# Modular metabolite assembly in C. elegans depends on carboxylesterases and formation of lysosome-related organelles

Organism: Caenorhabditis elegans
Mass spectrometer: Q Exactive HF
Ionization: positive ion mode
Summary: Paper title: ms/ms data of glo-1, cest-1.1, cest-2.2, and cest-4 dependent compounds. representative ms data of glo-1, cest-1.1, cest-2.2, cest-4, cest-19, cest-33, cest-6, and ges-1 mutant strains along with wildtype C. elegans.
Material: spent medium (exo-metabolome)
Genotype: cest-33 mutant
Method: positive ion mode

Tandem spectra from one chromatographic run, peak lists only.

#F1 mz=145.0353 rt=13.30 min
ions <- data.frame(mz = c(122.0166, 121.9635, 86.0952, 62.9294, 145.0354, 128.1051, 117.0665, 140.0298, 105.0653, 60.9868, 103.9503, 69.0701, 78.9971, 84.9585),
  rel_int = c(100, 65, 29, 23, 13, 9, 7, 7, 6, 5, 5, 5, 5, 5))

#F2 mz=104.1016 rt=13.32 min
ions <- data.frame(mz = c(104.1016, 60.0811, 58.0655),
  rel_int = c(100, 24, 12))

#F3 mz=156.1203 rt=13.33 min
ions <- data.frame(mz = c(91.0547, 73.0469, 77.0418, 59.0315, 133.1034, 61.0107, 75.0262, 114.0701, 93.0333, 100.0533, 79.0210, 156.1204, 72.9373, 105.0685),
  rel_int = c(100, 52, 44, 35, 21, 19, 17, 17, 13, 11, 10, 7, 5, 4))

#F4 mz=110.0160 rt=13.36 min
ions <- data.frame(mz = c(87.0022, 96.0058, 82.0646, 77.9988, 68.0578, 110.0160, 82.0727),
  rel_int = c(100, 13, 12, 11, 5, 3, 3))

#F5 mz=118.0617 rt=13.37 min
ions <- data.frame(mz = c(59.0733, 58.0655, 118.0617, 100.1077, 72.0809, 53.0390, 91.0516, 95.0457, 62.0728),
  rel_int = c(100, 94, 64, 16, 11, 8, 7, 6, 6))

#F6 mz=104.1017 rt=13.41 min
ions <- data.frame(mz = c(104.1017, 60.0811, 58.0655, 59.0733),
  rel_int = c(100, 25, 12, 1))

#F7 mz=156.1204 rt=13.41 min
ions <- data.frame(mz = c(91.0547, 73.0470, 77.0418, 59.0315, 133.1034, 114.0701, 61.0107, 75.0262, 93.0333, 100.0533, 79.0210, 156.1205, 72.9373),
  rel_int = c(100, 52, 45, 36, 25, 20, 20, 20, 13, 10, 8, 7, 4))

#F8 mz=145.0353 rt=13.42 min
ions <- data.frame(mz = c(122.0166, 121.9635, 86.0952, 62.9293, 145.0353, 128.1052, 97.0034, 78.9971, 117.0666, 69.0701, 60.9868, 105.0653, 103.9503, 86.0588),
  rel_int = c(100, 68, 31, 21, 13, 12, 8, 6, 6, 5, 5, 5, 4, 4))

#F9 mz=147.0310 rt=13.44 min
ions <- data.frame(mz = c(124.0132, 147.0310, 123.9626, 105.0653, 91.0516, 142.0256, 119.0830, 64.9275, 97.0034),
  rel_int = c(100, 18, 13, 11, 8, 8, 8, 4, 3))

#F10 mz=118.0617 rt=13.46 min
ions <- data.frame(mz = c(59.0733, 58.0655, 118.0617, 100.1077, 53.0390, 72.0809, 91.0516, 95.0457, 62.0732, 105.0401),
  rel_int = c(100, 94, 52, 15, 10, 8, 7, 6, 4, 4))

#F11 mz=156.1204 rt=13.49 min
ions <- data.frame(mz = c(91.0548, 73.0470, 77.0418, 59.0315, 133.1034, 75.0262, 61.0108, 114.0701, 93.0333, 79.0211, 100.0534, 156.1204, 105.0685, 115.0904),
  rel_int = c(100, 53, 47, 39, 24, 21, 19, 19, 15, 11, 10, 6, 4, 3))

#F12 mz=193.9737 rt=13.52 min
ions <- data.frame(mz = c(135.0431, 58.0655, 107.0444),
  rel_int = c(100, 23, 8))

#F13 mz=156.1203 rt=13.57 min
ions <- data.frame(mz = c(91.0547, 73.0469, 77.0418, 59.0315, 133.1034, 61.0107, 75.0262, 114.0701, 93.0333, 100.0533, 79.0210, 156.1203, 105.0684, 113.9604),
  rel_int = c(100, 55, 49, 41, 25, 20, 20, 17, 15, 12, 9, 5, 4, 4))

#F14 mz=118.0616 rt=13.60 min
ions <- data.frame(mz = c(59.0733, 58.0655, 118.0617, 100.1077, 53.0390, 72.0809, 95.0457, 91.0516, 62.0738, 62.0722),
  rel_int = c(100, 83, 51, 14, 9, 8, 8, 7, 5, 3))

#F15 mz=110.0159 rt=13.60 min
ions <- data.frame(mz = c(87.0022, 77.9988, 96.0058, 82.0646, 68.0578, 110.0161, 65.0388, 67.0545, 92.0469),
  rel_int = c(100, 19, 14, 6, 5, 5, 4, 3, 3))

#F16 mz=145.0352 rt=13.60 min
ions <- data.frame(mz = c(122.0166, 121.9635, 86.0952, 62.9294, 145.0353, 128.1051, 97.0034, 105.0654, 60.0447, 130.0769, 140.0299, 78.9970, 118.0618, 93.0333),
  rel_int = c(100, 71, 28, 20, 15, 12, 9, 8, 6, 5, 4, 4, 4, 4))

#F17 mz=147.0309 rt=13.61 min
ions <- data.frame(mz = c(124.0132, 147.0310, 123.9627, 119.0830, 105.0653, 142.0255, 91.0516, 64.9275, 122.0166),
  rel_int = c(100, 22, 14, 9, 9, 7, 6, 5, 4))

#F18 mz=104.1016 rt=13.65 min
ions <- data.frame(mz = c(104.1017, 60.0811, 58.0655),
  rel_int = c(100, 30, 10))

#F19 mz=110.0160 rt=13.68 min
ions <- data.frame(mz = c(87.0022, 77.9988, 96.0058, 82.0645, 110.0160, 68.0578, 67.0545, 82.0363),
  rel_int = c(100, 14, 12, 10, 8, 7, 5, 3))

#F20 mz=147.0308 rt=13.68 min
ions <- data.frame(mz = c(124.0131, 147.0309, 123.9626, 119.0830, 105.0653, 142.0256, 91.0516, 64.9275, 122.0165),
  rel_int = c(100, 20, 16, 11, 9, 9, 8, 6, 4))

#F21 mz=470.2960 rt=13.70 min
ions <- data.frame(mz = c(87.0422, 73.0285, 59.0495, 89.0578),
  rel_int = c(100, 32, 26, 8))

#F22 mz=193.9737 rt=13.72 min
ions <- data.frame(mz = c(135.0431, 58.0655, 107.0444),
  rel_int = c(100, 27, 8))

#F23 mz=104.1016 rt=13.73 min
ions <- data.frame(mz = c(104.1017, 60.0811, 58.0655),
  rel_int = c(100, 27, 11))

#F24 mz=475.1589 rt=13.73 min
ions <- data.frame(mz = c(91.0515, 374.1474, 475.1587, 356.1367, 400.1266, 432.1529, 342.1212, 378.1447, 429.2458, 383.2402, 325.1985, 371.2041, 367.1653, 267.1563),
  rel_int = c(100, 49, 44, 38, 38, 30, 26, 19, 16, 9, 8, 4, 4, 3))

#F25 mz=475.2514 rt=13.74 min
ions <- data.frame(mz = c(475.2512, 91.0516, 374.1475, 356.1369, 400.1267, 432.1530, 429.2458, 342.1212, 378.1448, 325.1985, 383.2404, 371.2041, 267.1567, 367.1653),
  rel_int = c(100, 35, 16, 13, 13, 10, 9, 9, 7, 5, 4, 2, 2, 1))

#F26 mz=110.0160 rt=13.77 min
ions <- data.frame(mz = c(87.0021, 77.9988, 82.0645, 96.0058, 68.0578, 110.0160, 72.9372, 92.0467),
  rel_int = c(100, 21, 11, 10, 6, 5, 4, 3))

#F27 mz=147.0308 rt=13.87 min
ions <- data.frame(mz = c(124.0132, 123.9627, 147.0310, 119.0830, 142.0256, 105.0653, 91.0516, 122.0165, 64.9275, 73.0285),
  rel_int = c(100, 18, 18, 9, 9, 8, 7, 5, 4, 3))

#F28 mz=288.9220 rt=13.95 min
ions <- data.frame(mz = c(90.9740, 220.9346, 271.2825, 60.0447),
  rel_int = c(100, 28, 11, 10))

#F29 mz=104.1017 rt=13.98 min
ions <- data.frame(mz = c(104.1016, 60.0811, 58.0655),
  rel_int = c(100, 29, 10))

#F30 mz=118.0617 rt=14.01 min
ions <- data.frame(mz = c(59.0733, 58.0655, 118.0617, 100.1077, 53.0390, 72.0809, 91.0516, 62.0736, 95.0456, 105.0401),
  rel_int = c(100, 82, 49, 15, 10, 9, 7, 6, 6, 4))

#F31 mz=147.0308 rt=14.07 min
ions <- data.frame(mz = c(124.0132, 147.0309, 123.9626, 119.0830, 142.0255, 105.0652, 64.9275, 91.0516, 97.0033, 73.0285, 130.0278),
  rel_int = c(100, 17, 13, 11, 8, 7, 7, 6, 4, 4, 4))

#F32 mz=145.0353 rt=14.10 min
ions <- data.frame(mz = c(122.0166, 121.9635, 86.0952, 62.9294, 145.0354, 128.1051, 105.0653, 130.0770, 117.0666, 86.0588, 135.0967, 97.0034, 140.0299, 103.9503),
  rel_int = c(100, 86, 37, 30, 17, 14, 10, 7, 6, 5, 5, 4, 4, 4))

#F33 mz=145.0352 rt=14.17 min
ions <- data.frame(mz = c(122.0166, 121.9635, 86.0952, 62.9294, 145.0353, 128.1051, 97.0034, 103.9504, 117.0665, 72.0446, 84.9585, 75.9900, 78.9971, 135.0928),
  rel_int = c(100, 99, 39, 33, 20, 14, 11, 11, 8, 7, 7, 5, 5, 5))

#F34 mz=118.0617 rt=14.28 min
ions <- data.frame(mz = c(59.0733, 58.0655, 118.0617, 100.1077, 72.0809, 53.0390, 95.0457, 91.0516, 62.0742),
  rel_int = c(100, 90, 48, 16, 8, 7, 6, 5, 4))

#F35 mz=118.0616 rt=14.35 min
ions <- data.frame(mz = c(59.0733, 58.0655, 118.0617, 100.1076, 53.0390, 72.0809, 95.0457, 62.0736, 91.0516),
  rel_int = c(100, 94, 52, 16, 11, 10, 7, 6, 6))

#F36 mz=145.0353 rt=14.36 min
ions <- data.frame(mz = c(122.0165, 121.9635, 62.9293, 86.0952, 145.0352, 128.1052, 103.9504, 117.0663, 97.0034, 105.0653, 86.0587, 120.9623, 115.0354, 130.0768),
  rel_int = c(100, 97, 37, 31, 16, 10, 7, 7, 7, 6, 5, 4, 4, 4))

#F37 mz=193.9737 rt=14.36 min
ions <- data.frame(mz = c(135.0430, 58.0655, 107.0444),
  rel_int = c(100, 24, 8))

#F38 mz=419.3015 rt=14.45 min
ions <- data.frame(mz = c(376.2596, 57.0703, 302.1864, 292.2019, 209.1284, 293.1859, 90.9740, 275.1754, 218.1288),
  rel_int = c(100, 15, 13, 9, 8, 5, 5, 4, 3))

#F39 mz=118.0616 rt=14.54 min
ions <- data.frame(mz = c(58.0655, 59.0733, 118.0617, 100.1077, 53.0390, 72.0810, 95.0457, 62.0735, 91.0516, 74.0965),
  rel_int = c(100, 99, 51, 19, 11, 9, 7, 6, 4, 4))

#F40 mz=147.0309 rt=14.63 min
ions <- data.frame(mz = c(124.0132, 123.9626, 147.0309, 142.0256, 64.9275, 91.0516, 105.0654, 119.0829, 122.0166),
  rel_int = c(100, 20, 18, 9, 8, 7, 7, 7, 3))

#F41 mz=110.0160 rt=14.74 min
ions <- data.frame(mz = c(87.0022, 77.9988, 82.0645, 96.0058, 110.0160, 68.0578, 92.0468, 82.0726),
  rel_int = c(100, 17, 10, 9, 7, 5, 4, 3))

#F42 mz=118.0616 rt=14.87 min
ions <- data.frame(mz = c(59.0733, 58.0655, 118.0617, 100.1077, 53.0390, 72.0809, 95.0456, 91.0516, 62.0735, 105.0401),
  rel_int = c(100, 88, 57, 17, 14, 12, 7, 5, 5, 4))

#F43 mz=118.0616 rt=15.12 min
ions <- data.frame(mz = c(59.0733, 58.0655, 118.0617, 100.1077, 53.0390, 72.0809, 95.0457, 62.0670, 91.0516),
  rel_int = c(100, 93, 57, 18, 14, 13, 8, 7, 6))

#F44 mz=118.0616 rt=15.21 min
ions <- data.frame(mz = c(59.0733, 58.0655, 118.0617, 100.1077, 72.0809, 53.0390, 95.0457, 62.0732, 91.0516),
  rel_int = c(100, 82, 57, 18, 13, 10, 8, 7, 7))

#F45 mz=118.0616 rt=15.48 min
ions <- data.frame(mz = c(58.0655, 59.0733, 118.0617, 100.1077, 53.0390, 72.0809, 95.0457, 62.0735, 91.0516, 74.0965, 105.0401),
  rel_int = c(100, 93, 57, 19, 11, 10, 9, 5, 4, 3, 3))

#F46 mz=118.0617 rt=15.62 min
ions <- data.frame(mz = c(59.0733, 58.0655, 118.0617, 100.1077, 72.0810, 53.0390, 95.0457, 91.0516, 74.0966, 76.9330),
  rel_int = c(100, 90, 60, 18, 10, 10, 7, 6, 4, 3))

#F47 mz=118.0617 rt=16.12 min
ions <- data.frame(mz = c(59.0733, 58.0655, 118.0617, 100.1077, 53.0390, 72.0809, 95.0457, 91.0516, 105.0402, 74.0965),
  rel_int = c(100, 84, 67, 19, 14, 13, 10, 9, 5, 4))

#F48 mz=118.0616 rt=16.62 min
ions <- data.frame(mz = c(59.0733, 58.0655, 118.0617, 100.1077, 53.0390, 72.0810, 95.0457, 91.0516, 105.0401, 74.0965),
  rel_int = c(100, 86, 84, 23, 19, 15, 13, 11, 5, 4))

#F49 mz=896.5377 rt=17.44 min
ions <- data.frame(mz = c(645.4850, 86.0952, 769.4773, 146.9818, 828.5507, 184.0734, 67.0545, 623.5032, 81.0693, 71.0731, 91.0516, 95.0821, 93.0665, 79.0543),
  rel_int = c(100, 47, 45, 44, 25, 15, 8, 8, 7, 7, 7, 6, 5, 5))

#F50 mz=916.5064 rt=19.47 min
ions <- data.frame(mz = c(665.4538, 86.0952, 146.9818, 789.4462, 848.5196, 91.0516, 79.0543, 71.0731, 67.0545, 93.0665, 643.4720, 105.0653, 131.0846, 117.0665),
  rel_int = c(100, 34, 31, 27, 14, 10, 6, 5, 5, 5, 4, 4, 4, 3))

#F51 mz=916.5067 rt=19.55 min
ions <- data.frame(mz = c(665.4536, 86.0952, 146.9818, 789.4460, 848.5193, 91.0516, 79.0542, 67.0544, 71.0731, 93.0665, 643.4718, 105.0653, 131.0846, 117.0665),
  rel_int = c(100, 35, 29, 25, 13, 10, 6, 5, 5, 5, 4, 4, 3, 3))

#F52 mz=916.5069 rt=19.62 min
ions <- data.frame(mz = c(665.4536, 86.0952, 146.9818, 789.4460, 848.5194, 91.0516, 79.0543, 71.0731, 643.4719, 93.0665, 67.0544, 105.0653, 131.0846),
  rel_int = c(100, 32, 29, 25, 12, 9, 5, 5, 5, 4, 4, 4, 3))

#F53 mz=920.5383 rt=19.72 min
ions <- data.frame(mz = c(669.4851, 146.9818, 86.0952, 793.4775, 852.5510, 91.0516, 647.5032, 93.0665, 79.0543, 67.0545, 71.0731, 81.0693, 105.0653, 95.0821),
  rel_int = c(100, 37, 37, 34, 18, 8, 7, 7, 6, 6, 5, 5, 4, 4))

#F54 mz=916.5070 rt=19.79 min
ions <- data.frame(mz = c(665.4540, 86.0952, 146.9819, 789.4465, 848.5199, 91.0516, 79.0543, 67.0545, 71.0731, 93.0665, 643.4722, 105.0653, 131.0847, 117.0665),
  rel_int = c(100, 34, 29, 25, 13, 9, 5, 5, 5, 4, 4, 4, 3, 3))

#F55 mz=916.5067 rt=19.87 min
ions <- data.frame(mz = c(665.4537, 86.0952, 146.9818, 789.4461, 848.5194, 91.0516, 79.0543, 93.0665, 71.0731, 67.0545, 643.4719, 131.0846, 105.0653, 117.0665),
  rel_int = c(100, 33, 29, 25, 12, 8, 5, 5, 5, 5, 5, 4, 3, 3))

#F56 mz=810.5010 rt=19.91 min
ions <- data.frame(mz = c(810.5013, 184.0734, 167.9797, 124.9357, 86.0952, 124.9981, 526.2304, 185.0767, 461.2061, 146.9818, 185.9903, 627.4949, 347.1957, 186.0773),
  rel_int = c(100, 83, 33, 31, 29, 13, 11, 10, 9, 8, 8, 7, 6, 5))

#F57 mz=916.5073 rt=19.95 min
ions <- data.frame(mz = c(665.4534, 86.0951, 146.9818, 789.4457, 848.5190, 91.0515, 79.0542, 71.0731, 643.4716, 67.0544, 93.0665, 105.0653, 131.0845),
  rel_int = c(100, 33, 30, 24, 12, 8, 5, 5, 5, 5, 4, 4, 3))

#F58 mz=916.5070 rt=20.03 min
ions <- data.frame(mz = c(665.4536, 86.0952, 146.9818, 789.4459, 848.5193, 91.0516, 67.0544, 79.0543, 93.0665, 71.0731, 643.4718, 105.0653),
  rel_int = c(100, 32, 29, 25, 13, 9, 5, 5, 5, 4, 4, 4))

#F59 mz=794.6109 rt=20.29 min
ions <- data.frame(mz = c(184.0732, 86.0951, 124.9980, 794.6107, 60.0811),
  rel_int = c(100, 23, 15, 11, 5))

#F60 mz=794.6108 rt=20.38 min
ions <- data.frame(mz = c(184.0733, 86.0952, 794.6110, 124.9981, 60.0811),
  rel_int = c(100, 22, 15, 14, 5))

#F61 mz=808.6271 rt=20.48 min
ions <- data.frame(mz = c(808.6270, 184.0735, 86.0952, 124.9981, 185.0768, 60.0811, 186.0775, 87.0979),
  rel_int = c(100, 79, 20, 12, 11, 4, 4, 3))

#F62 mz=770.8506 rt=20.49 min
ions <- data.frame(mz = c(226.9515, 90.9740, 158.9642, 362.9264, 184.0734, 294.9390, 86.0952, 430.9139),
  rel_int = c(100, 75, 30, 20, 15, 6, 4, 4))

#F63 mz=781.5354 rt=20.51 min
ions <- data.frame(mz = c(184.0735, 781.5366, 86.0952, 613.3864, 124.9981, 763.5268, 185.0767, 493.2926, 425.2302, 749.5121, 545.3239, 60.0811, 587.3708, 681.4490),
  rel_int = c(100, 28, 23, 19, 16, 15, 13, 11, 9, 7, 7, 5, 5, 5))

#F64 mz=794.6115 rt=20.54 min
ions <- data.frame(mz = c(184.0734, 794.6112, 86.0952, 124.9981, 60.0811),
  rel_int = c(100, 33, 22, 14, 4))

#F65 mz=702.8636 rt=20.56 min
ions <- data.frame(mz = c(226.9516, 90.9741, 158.9642, 362.9265, 294.9391),
  rel_int = c(100, 75, 27, 10, 3))

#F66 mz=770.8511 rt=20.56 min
ions <- data.frame(mz = c(226.9516, 90.9740, 158.9642, 362.9265, 184.0735, 294.9391, 430.9140),
  rel_int = c(100, 76, 32, 20, 10, 6, 3))

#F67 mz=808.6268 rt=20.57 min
ions <- data.frame(mz = c(808.6269, 184.0734, 86.0952, 185.0767, 124.9981, 60.0811, 186.0776, 87.0979, 226.9514),
  rel_int = c(100, 55, 14, 9, 9, 3, 3, 2, 2))

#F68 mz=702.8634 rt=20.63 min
ions <- data.frame(mz = c(226.9515, 90.9740, 158.9642, 362.9264, 294.9391),
  rel_int = c(100, 69, 26, 10, 4))

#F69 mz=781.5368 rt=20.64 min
ions <- data.frame(mz = c(184.0735, 781.5369, 545.3238, 763.5270, 425.2299, 681.4489, 86.0952, 613.3864, 493.2927, 561.3550, 749.5116, 124.9981, 257.0786, 185.0767),
  rel_int = c(100, 89, 52, 48, 36, 34, 24, 21, 18, 16, 15, 15, 12, 12))

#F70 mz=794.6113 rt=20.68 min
ions <- data.frame(mz = c(184.0734, 794.6111, 86.0952, 124.9981, 60.0811),
  rel_int = c(100, 57, 23, 14, 5))

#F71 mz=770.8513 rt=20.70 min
ions <- data.frame(mz = c(226.9515, 90.9740, 158.9642, 362.9264, 294.9391, 184.0735),
  rel_int = c(100, 73, 30, 19, 6, 5))

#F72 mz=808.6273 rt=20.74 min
ions <- data.frame(mz = c(808.6268, 184.0734, 86.0952, 124.9981, 185.0767, 226.9516, 81.0693, 60.0811, 186.0773, 90.9741, 197.0809, 87.0979, 95.0821, 128.9517),
  rel_int = c(100, 32, 8, 6, 5, 2, 2, 2, 1, 1, 1, 1, 1, 1))

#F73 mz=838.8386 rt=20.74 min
ions <- data.frame(mz = c(226.9515, 90.9740, 362.9264, 158.9641, 430.9139, 294.9390),
  rel_int = c(100, 95, 50, 49, 16, 12))

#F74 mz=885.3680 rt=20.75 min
ions <- data.frame(mz = c(119.0830, 91.0516, 689.2426, 649.2114, 767.2895, 807.3207, 83.0486, 885.3675, 729.2738, 571.1645, 377.0551),
  rel_int = c(100, 85, 23, 18, 18, 16, 12, 7, 7, 6, 3))

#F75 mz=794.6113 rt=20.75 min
ions <- data.frame(mz = c(184.0734, 794.6111, 86.0952, 124.9981, 60.0811),
  rel_int = c(100, 77, 23, 14, 5))

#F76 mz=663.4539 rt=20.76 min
ions <- data.frame(mz = c(495.2660, 327.0782, 551.3286, 383.1408, 57.0703, 607.3912, 439.2036, 251.0468, 147.1169, 663.4562, 250.2531, 91.0516, 251.2563),
  rel_int = c(100, 86, 78, 35, 31, 22, 20, 8, 6, 5, 5, 4, 3))

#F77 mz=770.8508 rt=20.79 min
ions <- data.frame(mz = c(226.9515, 90.9740, 158.9642, 362.9264, 294.9391, 430.9139, 184.0735),
  rel_int = c(100, 76, 30, 20, 6, 3, 3))

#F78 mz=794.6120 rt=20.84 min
ions <- data.frame(mz = c(184.0734, 794.6111, 86.0952, 124.9981, 197.0810, 60.0811, 81.0693),
  rel_int = c(100, 99, 24, 15, 5, 4, 4))

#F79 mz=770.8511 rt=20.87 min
ions <- data.frame(mz = c(226.9515, 90.9740, 158.9641, 362.9263, 294.9390, 430.9139),
  rel_int = c(100, 76, 31, 19, 6, 4))

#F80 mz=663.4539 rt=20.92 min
ions <- data.frame(mz = c(495.2658, 327.0781, 551.3283, 383.1407, 57.0702, 607.3909, 439.2032, 251.0468, 147.1169, 250.2530, 91.0516, 663.4568),
  rel_int = c(100, 93, 78, 37, 35, 22, 21, 11, 5, 4, 4, 4))

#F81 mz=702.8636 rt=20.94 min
ions <- data.frame(mz = c(226.9514, 90.9740, 158.9641, 362.9262, 294.9390),
  rel_int = c(100, 73, 25, 10, 4))

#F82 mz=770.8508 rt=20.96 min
ions <- data.frame(mz = c(226.9515, 90.9740, 158.9641, 362.9264, 294.9391, 430.9140),
  rel_int = c(100, 75, 29, 20, 7, 4))

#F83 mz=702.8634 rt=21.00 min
ions <- data.frame(mz = c(226.9515, 90.9740, 158.9641, 362.9263, 294.9389),
  rel_int = c(100, 70, 25, 10, 4))

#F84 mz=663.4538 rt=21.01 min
ions <- data.frame(mz = c(495.2658, 327.0781, 551.3284, 383.1407, 57.0702, 607.3908, 439.2033, 251.0468, 147.1169, 663.4552),
  rel_int = c(100, 86, 78, 36, 30, 23, 18, 9, 4, 4))

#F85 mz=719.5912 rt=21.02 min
ions <- data.frame(mz = c(719.5901, 226.9515, 90.9740, 243.9417, 158.9641, 107.9621, 362.9263, 379.9165, 311.9288),
  rel_int = c(100, 68, 51, 25, 18, 17, 4, 4, 3))

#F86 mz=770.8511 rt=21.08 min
ions <- data.frame(mz = c(226.9515, 90.9740, 158.9641, 362.9263, 294.9390, 430.9138),
  rel_int = c(100, 73, 30, 20, 6, 4))

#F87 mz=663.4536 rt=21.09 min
ions <- data.frame(mz = c(495.2657, 327.0781, 551.3282, 57.0702, 383.1406, 607.3907, 439.2033, 251.0468, 663.4573, 147.1169),
  rel_int = c(100, 89, 77, 34, 34, 21, 21, 9, 6, 4))

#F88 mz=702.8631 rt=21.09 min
ions <- data.frame(mz = c(226.9515, 90.9740, 158.9641, 362.9263, 294.9390),
  rel_int = c(100, 74, 27, 10, 4))

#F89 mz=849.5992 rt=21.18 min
ions <- data.frame(mz = c(849.5990, 831.5889, 681.4484, 613.3860, 493.2922, 817.5731, 425.2297, 561.3546, 655.4328, 257.0782, 587.3704, 791.5574, 272.1018, 697.4796),
  rel_int = c(100, 48, 41, 36, 23, 20, 19, 15, 10, 8, 8, 8, 7, 6))

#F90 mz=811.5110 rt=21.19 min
ions <- data.frame(mz = c(811.5110, 793.5009, 409.1987, 779.4852, 477.2612, 711.4230, 341.1360, 627.3660, 545.3239, 493.2559, 643.3605, 257.0785, 695.4273, 603.4383),
  rel_int = c(100, 27, 17, 14, 11, 9, 7, 6, 6, 6, 4, 4, 4, 4))

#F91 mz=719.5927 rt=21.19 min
ions <- data.frame(mz = c(719.5919, 226.9515, 90.9740, 243.9417, 158.9641, 107.9621, 362.9263, 311.9290, 359.2193, 379.9166, 701.4555, 659.5940),
  rel_int = c(100, 28, 26, 11, 9, 8, 2, 2, 2, 1, 1, 1))
